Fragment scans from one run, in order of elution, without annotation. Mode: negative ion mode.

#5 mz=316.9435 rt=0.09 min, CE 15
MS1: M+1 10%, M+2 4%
113.9911:90
136.9213:54
138.9136:39
145.0636:71
154.9095:54
158.9132:44
192.8678:59
192.8750:93
208.8582:49
209.8679:49
210.8525:39
224.0936:37
226.8701:37
226.8801:100
227.2742:37

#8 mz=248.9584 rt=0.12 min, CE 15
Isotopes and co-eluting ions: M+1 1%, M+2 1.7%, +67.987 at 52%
112.9850:79
152.9183:100
180.9156:71
184.8747:59

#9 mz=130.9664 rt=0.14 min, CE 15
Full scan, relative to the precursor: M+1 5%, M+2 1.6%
64.0198:100

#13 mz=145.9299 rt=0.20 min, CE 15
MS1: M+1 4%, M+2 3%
142.0892:100

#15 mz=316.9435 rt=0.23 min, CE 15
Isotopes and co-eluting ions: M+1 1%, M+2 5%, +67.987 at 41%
112.9834:51
136.9223:36
136.9366:57
152.9185:40
167.8816:36
180.9066:100
180.9123:16
204.9272:44
205.8600:36
208.8652:63
209.8774:57
226.8668:46
228.8908:76
272.8825:38

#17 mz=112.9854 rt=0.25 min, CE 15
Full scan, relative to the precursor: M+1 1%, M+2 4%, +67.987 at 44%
50.4731:100
68.2220:27
102.5999:51

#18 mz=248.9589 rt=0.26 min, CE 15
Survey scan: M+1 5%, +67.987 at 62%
78.9611:46
98.9417:39
112.9844:37
115.9395:63
116.9264:52
116.9439:48
136.9229:89
167.9040:100
184.8750:39
186.8620:39

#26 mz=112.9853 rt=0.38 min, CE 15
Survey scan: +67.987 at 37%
64.1073:100

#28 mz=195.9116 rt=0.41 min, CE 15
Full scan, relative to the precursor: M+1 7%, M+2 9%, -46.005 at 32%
73.9183:100

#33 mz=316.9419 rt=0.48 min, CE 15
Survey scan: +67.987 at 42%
135.9140:18
180.9094:18
207.8194:43
208.8683:29
211.2713:20
227.8733:26
228.8888:100
254.8595:38
312.0449:31

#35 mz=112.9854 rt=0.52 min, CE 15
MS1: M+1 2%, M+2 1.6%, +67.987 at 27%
82.5751:57
99.9275:100

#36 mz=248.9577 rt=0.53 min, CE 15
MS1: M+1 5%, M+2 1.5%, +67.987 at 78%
78.9597:17
124.0387:17
136.9242:100
136.9314:27
152.0818:33
153.1855:19

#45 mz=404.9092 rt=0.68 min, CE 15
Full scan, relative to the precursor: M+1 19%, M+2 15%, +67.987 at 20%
78.9590:71
92.9273:74
94.9253:100
96.9222:38
128.0363:17
136.9161:41
176.9080:40
195.0492:26
198.9173:23
211.0335:20
234.8660:21
236.8600:38
242.8776:28
250.8458:31
260.8758:72
260.8956:33
278.8544:59
286.1490:16
294.8218:59
296.8175:25
316.8129:25
322.8413:26

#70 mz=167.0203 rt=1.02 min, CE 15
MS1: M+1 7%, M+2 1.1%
82.9976:44
96.0234:44
97.0046:30
124.0165:100
151.8866:39
167.0170:65

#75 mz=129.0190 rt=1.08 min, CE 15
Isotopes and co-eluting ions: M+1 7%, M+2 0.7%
94.0247:100

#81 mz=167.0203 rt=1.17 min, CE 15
104.9265:100

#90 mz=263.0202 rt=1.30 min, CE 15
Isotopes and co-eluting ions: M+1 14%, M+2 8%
91.0552:8
93.0312:4
93.0362:8
94.0288:5
111.0083:15
119.0484:8
121.0295:73
122.0317:5
146.0627:5
147.8892:4
149.0237:5
150.0307:100
151.0344:17
152.9177:4
155.0565:5
165.0559:35
180.0666:5
198.0395:7
203.0011:4
244.9038:4
245.0884:6
263.0165:8

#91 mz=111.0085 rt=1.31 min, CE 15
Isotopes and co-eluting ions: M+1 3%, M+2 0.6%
67.3769:100

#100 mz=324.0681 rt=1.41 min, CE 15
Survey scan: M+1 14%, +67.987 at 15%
75.0106:5
107.0489:8
120.0426:5
120.0470:7
123.0043:12
134.0468:31
134.0625:5
135.0322:5
137.0465:5
146.0219:8
147.0317:14
148.0405:100
149.0437:24
150.0510:7
178.0479:5
206.0456:5
214.0658:5
214.9848:5
228.8267:5
249.0159:6
258.0056:8
308.9035:6

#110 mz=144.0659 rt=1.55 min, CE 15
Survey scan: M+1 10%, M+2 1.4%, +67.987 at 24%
143.8905:100

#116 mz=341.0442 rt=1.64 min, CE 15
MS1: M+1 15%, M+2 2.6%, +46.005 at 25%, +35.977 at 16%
72.9944:66
94.0268:52
108.9962:77
134.0610:39
138.0287:39
142.9660:39
152.9210:36
155.9535:34
159.0262:34
162.0246:96
167.0309:52
177.9707:32
208.9762:100
213.0849:66
217.0769:34
220.9974:38
235.9623:34
256.0836:41
260.0673:38
260.9716:39
278.8663:46
299.1213:62

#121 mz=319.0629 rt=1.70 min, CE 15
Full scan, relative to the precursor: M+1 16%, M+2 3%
79.0157:33
83.0231:52
102.0580:47
116.9278:35
127.0525:61
138.0322:100
142.0514:76
145.0610:70
152.0311:59
154.9199:46
158.0229:80
163.0236:96
165.0440:74
172.0660:59
179.0660:57
181.0299:100
181.0360:61
209.0568:37
221.0435:78
249.0428:48
263.1034:65
276.0180:50

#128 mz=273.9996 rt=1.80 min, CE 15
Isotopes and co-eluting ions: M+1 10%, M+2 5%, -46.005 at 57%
84.9870:2
93.0346:10
121.0294:4
122.0615:5
133.8334:2
138.0323:3
148.0361:2
150.0555:100
151.0577:9
165.8892:3
166.1142:5
182.0580:3
194.0451:35
195.0483:6
197.0809:3
230.0122:3
274.0022:11

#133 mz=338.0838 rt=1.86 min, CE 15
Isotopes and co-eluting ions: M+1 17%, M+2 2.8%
71.0145:2
85.0294:3
99.0083:6
109.0666:3
113.0245:5
119.0519:4
134.0596:10
134.0630:4
146.0230:2
147.0317:38
148.0356:5
154.1548:2
155.9869:7
162.0551:100
163.0580:11
338.0843:8

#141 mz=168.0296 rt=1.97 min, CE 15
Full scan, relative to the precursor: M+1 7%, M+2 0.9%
81.0297:56
95.0135:100
124.0412:60
125.0239:48
125.0621:57
144.0441:25
151.0702:41
168.0276:63

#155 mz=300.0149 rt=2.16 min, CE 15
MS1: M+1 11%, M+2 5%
119.0500:67
120.0542:10
121.0287:17
123.0440:32
125.0240:9
125.0617:14
131.0488:10
147.0444:14
148.0766:57
149.0241:14
159.0490:10
161.0605:20
163.0356:9
163.0405:12
164.0471:10
176.0709:100
177.0744:9
178.0775:10
208.0381:13
220.0594:34
223.0592:54
300.0138:19

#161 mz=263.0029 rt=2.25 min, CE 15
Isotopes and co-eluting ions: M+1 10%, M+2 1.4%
111.0366:23
121.0283:46
130.0360:19
130.0867:19
135.0811:35
136.0456:29
137.0580:29
138.0673:18
138.9859:44
141.0010:20
145.0628:22
147.0470:29
152.9181:30
152.9877:25
153.0170:100
153.0216:40
154.0213:30
155.1057:31
178.0862:24
180.0286:43
182.0818:22
186.0227:61

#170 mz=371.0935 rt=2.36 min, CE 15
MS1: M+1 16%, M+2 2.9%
75.0077:9
80.9648:21
130.0452:13
134.0359:10
136.0531:38
159.0443:29
160.0508:11
163.0358:14
164.0134:10
177.0536:10
179.8848:10
193.0508:10
194.0522:13
195.0661:15
197.0318:13
199.0963:9
212.0015:100
219.0623:13
229.0842:20
230.1022:10
287.1042:10
356.0566:10

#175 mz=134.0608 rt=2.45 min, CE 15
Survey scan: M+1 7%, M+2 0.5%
109.0263:100

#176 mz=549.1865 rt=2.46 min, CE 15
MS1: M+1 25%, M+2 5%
113.0320:4
127.0478:4
127.0524:4
145.0631:23
163.0756:11
179.0667:4
207.0636:65
208.0698:9
212.0015:4
213.0556:6
222.1241:5
241.1143:4
241.1245:4
251.0096:5
263.0980:4
265.1190:4
267.0851:4
287.0202:100
288.0242:8
309.1022:8
309.1093:7
353.0802:4

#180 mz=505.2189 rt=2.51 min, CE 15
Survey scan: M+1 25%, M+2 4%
101.0267:5
103.0018:5
133.0271:5
145.0610:10
150.0522:5
162.0542:11
165.0172:5
193.0493:5
231.0106:6
242.0089:16
244.1048:5
245.1868:8
271.1670:5
302.1103:16
324.0947:8
330.1616:6
332.1104:6
333.0919:7
333.1655:100
409.9267:6
459.0801:6
489.0995:5

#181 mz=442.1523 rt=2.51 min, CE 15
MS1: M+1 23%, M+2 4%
85.0286:37
99.0103:57
116.9287:38
149.0596:51
150.0577:73
152.1171:51
162.0532:74
162.0587:90
184.1969:36
195.0635:76
197.1274:85
230.0156:68
230.9949:39
235.0944:37
241.1192:100
242.0074:74
250.0697:42
265.1094:39
271.0692:38
300.1291:44
339.1663:51
383.1894:37

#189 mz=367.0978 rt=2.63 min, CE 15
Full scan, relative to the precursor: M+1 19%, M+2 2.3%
85.0287:3
93.0345:28
95.0129:3
111.0449:5
134.0372:25
135.0407:5
146.0376:5
149.0612:7
151.0740:3
155.0343:5
159.0454:11
161.0221:3
161.0614:5
168.1038:3
173.0439:28
178.0257:3
193.0488:36
194.0541:7
288.1208:100
289.1244:18
289.1325:4
290.1347:6

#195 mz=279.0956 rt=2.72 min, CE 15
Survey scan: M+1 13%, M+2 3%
82.0308:25
93.0329:100
94.0373:48
108.0444:57
110.0627:70
119.0327:40
128.0376:35
131.0884:37
152.1156:25
160.0407:62
160.9946:33
173.0430:28
177.0992:26
179.0826:28
188.8719:25
189.0581:48
190.0717:28
210.0888:25
211.0395:28
219.9397:54
235.0907:51
275.1333:33

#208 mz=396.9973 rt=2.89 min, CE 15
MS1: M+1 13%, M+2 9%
79.9577:4
107.0502:33
108.0536:3
187.0064:100
188.0094:7
189.0019:4

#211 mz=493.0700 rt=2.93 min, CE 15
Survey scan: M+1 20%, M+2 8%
85.0294:2
113.0242:4
187.0053:4
193.0335:2
273.1833:2
275.1984:3
319.1875:100
320.1911:17

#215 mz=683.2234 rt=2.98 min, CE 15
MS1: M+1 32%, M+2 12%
107.0507:10
187.0061:100
188.0067:9
188.9963:3
189.0024:3

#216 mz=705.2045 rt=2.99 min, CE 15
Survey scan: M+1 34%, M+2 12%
107.0480:6
154.9777:6
171.0638:7
174.9539:9
187.0067:100
188.0109:14
189.0021:14
209.9912:6
214.0917:5
271.0057:5
287.9974:5
319.1920:5
335.2053:5
350.0267:5
385.0125:12
398.0049:6
431.0175:5
461.0951:5
461.1751:7
481.1290:5
592.9786:5
705.2005:33

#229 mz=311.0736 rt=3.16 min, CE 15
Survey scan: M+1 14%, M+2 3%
60.0479:3
107.0501:2
134.0373:12
135.0448:100
136.0490:11
232.0937:5

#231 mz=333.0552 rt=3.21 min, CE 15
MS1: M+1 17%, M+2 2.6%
127.0523:100
128.9299:75
134.0354:72
145.0611:51
156.8914:47
159.0264:44
166.0299:98
172.0497:47
203.0818:56
207.8536:73
208.8612:56
225.0495:56
225.1603:56
225.8619:67
225.8705:53
226.8672:60
243.1148:47
245.8904:58
251.0871:70
257.0424:72
261.1870:54
292.1179:65

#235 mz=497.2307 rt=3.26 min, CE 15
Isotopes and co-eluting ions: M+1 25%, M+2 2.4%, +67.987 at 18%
77.9648:58
79.9601:35
125.9412:34
164.0472:77
175.0224:56
185.1181:33
193.0356:45
193.0827:45
228.0670:59
233.9850:35
241.0433:40
250.9162:32
257.0421:38
278.0697:64
299.3441:48
303.9998:34
319.0197:34
320.1492:100
413.0362:34
433.9372:33
481.2063:35
497.2247:61

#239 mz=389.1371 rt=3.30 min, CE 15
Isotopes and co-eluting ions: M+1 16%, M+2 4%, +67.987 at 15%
113.0248:7
114.1016:3
116.0079:3
156.1783:3
157.0143:6
173.0599:5
174.0657:3
187.0048:3
199.0736:3
202.0607:9
209.1298:3
216.9933:3
217.0494:9
217.0876:18
261.0004:3
261.1337:8
284.0233:3
303.3362:4
321.1516:100
322.1510:4
322.1589:10
349.1229:4

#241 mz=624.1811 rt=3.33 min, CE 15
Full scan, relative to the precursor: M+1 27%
95.0109:28
154.9412:40
171.0685:28
272.1263:88
273.1285:28
274.9488:46
299.0357:27
321.1428:41
349.1931:35
349.2095:30
359.0248:28
426.1697:34
430.4933:51
448.1503:100
461.1660:31
473.0956:29
547.2048:35
548.2040:46
557.2496:75
558.2578:37
582.1641:56
598.1114:32

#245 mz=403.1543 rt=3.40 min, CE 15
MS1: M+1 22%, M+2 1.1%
170.8900:43
175.0271:55
175.1139:45
178.0486:51
184.0502:43
193.0472:42
204.0653:42
206.1161:48
207.0645:54
212.0489:75
227.0656:100
229.0821:72
229.1429:87
230.0805:55
243.8785:87
266.0356:52
268.1006:45
270.0080:75
274.8954:52
288.1159:45
385.1813:45
403.1574:58

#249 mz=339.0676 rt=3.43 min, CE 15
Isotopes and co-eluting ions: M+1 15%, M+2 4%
71.0163:3
109.0285:4
113.0239:7
129.0190:3
129.9370:3
135.0449:13
145.0274:7
145.0310:7
146.0308:3
161.0614:4
162.0286:5
163.0387:100
164.0447:5
185.9993:3
186.0544:3
201.0535:3
204.0747:3
217.0520:5
225.2871:3
260.0854:3
261.1093:3
263.0807:3

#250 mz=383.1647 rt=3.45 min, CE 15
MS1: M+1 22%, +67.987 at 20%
84.0204:20
85.0291:33
85.9391:36
146.0368:22
159.0424:39
161.0599:100
162.0622:38
166.0327:29
167.1096:26
185.9963:20
191.1053:19
207.1002:51
209.0831:43
213.0595:23
223.8716:34
230.0781:23
243.8795:38
245.8215:19
261.1114:25
284.0928:22
291.1779:40
304.1126:25

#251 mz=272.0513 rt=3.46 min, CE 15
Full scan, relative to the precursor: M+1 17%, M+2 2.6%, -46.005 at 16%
124.0128:30
125.0252:41
133.0253:38
135.0425:35
136.0761:45
139.0269:27
145.0267:43
147.0811:61
148.0726:29
157.0638:41
160.0146:30
166.8663:36
175.0789:29
183.0346:29
187.0413:30
191.0701:41
192.0373:67
194.9932:49
195.0997:100
229.0485:30
229.1015:36
257.1360:45

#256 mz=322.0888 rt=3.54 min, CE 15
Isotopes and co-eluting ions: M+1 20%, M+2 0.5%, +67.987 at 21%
79.9563:92
83.0143:48
89.9418:85
107.0522:80
112.0154:100
114.1037:80
117.9308:67
131.0338:52
136.0805:88
146.0637:48
179.0669:50
213.0871:77
215.1004:65
223.1063:52
225.8695:50
228.0802:73
231.0945:75
244.0661:60
253.1382:60
256.1559:60
265.0541:98
278.0755:95

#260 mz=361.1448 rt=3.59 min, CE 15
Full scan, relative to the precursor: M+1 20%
85.0279:9
96.0815:6
119.0492:32
131.0361:18
146.0606:21
147.0417:11
149.9060:8
155.1081:6
167.1060:11
180.9099:7
185.1166:26
187.1311:9
226.0162:100
231.1344:6
241.0464:8
259.0646:7
260.9685:6
297.0403:9
302.9094:6
302.9865:7
318.0753:7
325.7836:9

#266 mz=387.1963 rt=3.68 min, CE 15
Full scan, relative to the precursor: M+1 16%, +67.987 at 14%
96.9608:15
113.0216:29
117.0531:15
131.0338:13
157.0129:22
173.0585:17
179.1488:11
180.1045:17
200.9852:14
213.1488:16
229.0484:11
255.0512:11
269.0784:17
309.0706:16
320.1484:14
321.1581:19
323.0870:20
326.9788:16
357.1503:11
357.1581:11
375.8984:14
387.1953:100

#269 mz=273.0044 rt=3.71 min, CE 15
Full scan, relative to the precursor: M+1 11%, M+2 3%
122.0374:4
133.0292:22
133.0504:2
134.0356:27
135.0440:2
161.0226:20
193.0495:100
193.0881:6
194.0543:8
195.0531:2
207.0606:7

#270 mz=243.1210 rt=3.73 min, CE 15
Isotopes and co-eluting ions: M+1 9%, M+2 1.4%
108.0219:2
116.0511:3
140.0495:9
142.0655:100
143.0695:16
165.0552:7
168.0443:11

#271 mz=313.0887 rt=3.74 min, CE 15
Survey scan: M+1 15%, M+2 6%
71.0127:3
95.0135:2
122.0366:19
123.0400:3
137.0604:100
138.0629:8
142.0639:2
189.0532:3
233.0832:4

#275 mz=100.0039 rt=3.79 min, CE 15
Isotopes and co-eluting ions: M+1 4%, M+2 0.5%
74.4561:100

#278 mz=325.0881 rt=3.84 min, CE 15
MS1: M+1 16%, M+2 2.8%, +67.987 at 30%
113.0246:7
134.0369:100
135.0392:9
149.0595:23
150.0633:5
201.0935:2
213.0592:3
246.0782:2
257.1478:2

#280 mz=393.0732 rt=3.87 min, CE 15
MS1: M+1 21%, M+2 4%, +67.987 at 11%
71.0144:57
95.0144:48
129.0186:45
139.0009:39
150.9138:39
173.0594:52
175.0386:91
213.0897:62
223.0335:52
245.0882:48
246.1091:50
248.0197:86
259.0326:61
265.0305:66
274.0392:66
289.1709:45
291.0990:64
312.1182:41
314.1350:100
315.1374:77
320.1042:68
357.1292:91

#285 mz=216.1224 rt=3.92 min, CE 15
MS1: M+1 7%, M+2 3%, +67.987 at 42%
72.0444:10
80.9430:16
97.0651:17
116.9267:37
120.0760:10
120.0809:18
135.0428:26
136.0494:64
136.0552:14
143.0504:12
143.1001:9
147.0461:14
157.0615:10
159.0451:16
169.0643:100
170.0688:53
171.0793:52
174.0607:11
188.0379:15
199.0619:11
212.8015:19

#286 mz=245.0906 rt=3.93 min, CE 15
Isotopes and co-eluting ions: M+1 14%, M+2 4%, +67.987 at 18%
82.0301:74
85.0646:68
106.0425:48
112.9847:44
114.9465:30
118.0556:39
136.9287:46
138.9875:40
142.0642:86
148.9645:34
157.9635:38
162.0925:44
165.0515:46
183.1330:100
187.0040:66
191.1061:30
205.0116:44
209.1302:46
227.1233:44
227.8768:28
234.7457:54

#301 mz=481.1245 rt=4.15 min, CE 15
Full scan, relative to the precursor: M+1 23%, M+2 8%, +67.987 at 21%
148.0222:56
148.0773:99
189.0898:51
192.0681:40
229.0816:38
233.8644:43
246.0802:38
279.1183:44
280.6891:49
287.0771:50
299.0365:84
305.0726:79
320.0435:50
344.9940:40
345.1509:100
346.1599:46
354.0214:49
359.0864:46
375.9328:50
405.0740:72
413.2199:56
413.9671:40

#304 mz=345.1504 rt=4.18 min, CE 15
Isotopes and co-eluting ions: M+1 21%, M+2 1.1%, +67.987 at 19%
75.0105:9
85.0300:5
99.0074:5
112.0186:8
113.0241:20
134.0739:8
141.0915:6
154.0482:5
157.0172:7
181.1219:10
193.0323:17
209.0811:10
215.0351:5
216.1050:20
237.0509:5
244.0703:4
260.1768:5
271.0816:5
275.3438:6
280.7964:10
306.0334:6
345.1516:100

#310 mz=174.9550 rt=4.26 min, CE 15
86.9760:90
94.0381:55
122.0341:100

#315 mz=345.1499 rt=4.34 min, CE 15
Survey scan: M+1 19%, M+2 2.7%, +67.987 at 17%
85.0301:20
133.0264:18
135.0811:53
141.0899:40
160.9753:22
167.0338:38
179.0674:26
185.1165:20
199.0089:23
199.0742:17
209.0773:100
209.0825:71
218.8468:16
221.0566:27
226.1647:76
245.0952:21
271.0542:17
281.0045:76
283.0611:39
301.1778:17
320.3850:21
345.1471:70

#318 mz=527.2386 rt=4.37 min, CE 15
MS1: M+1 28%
275.1952:2
319.1865:100
320.1901:25
321.1905:4
527.2391:4

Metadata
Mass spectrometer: Waters SYNAPT G2-S
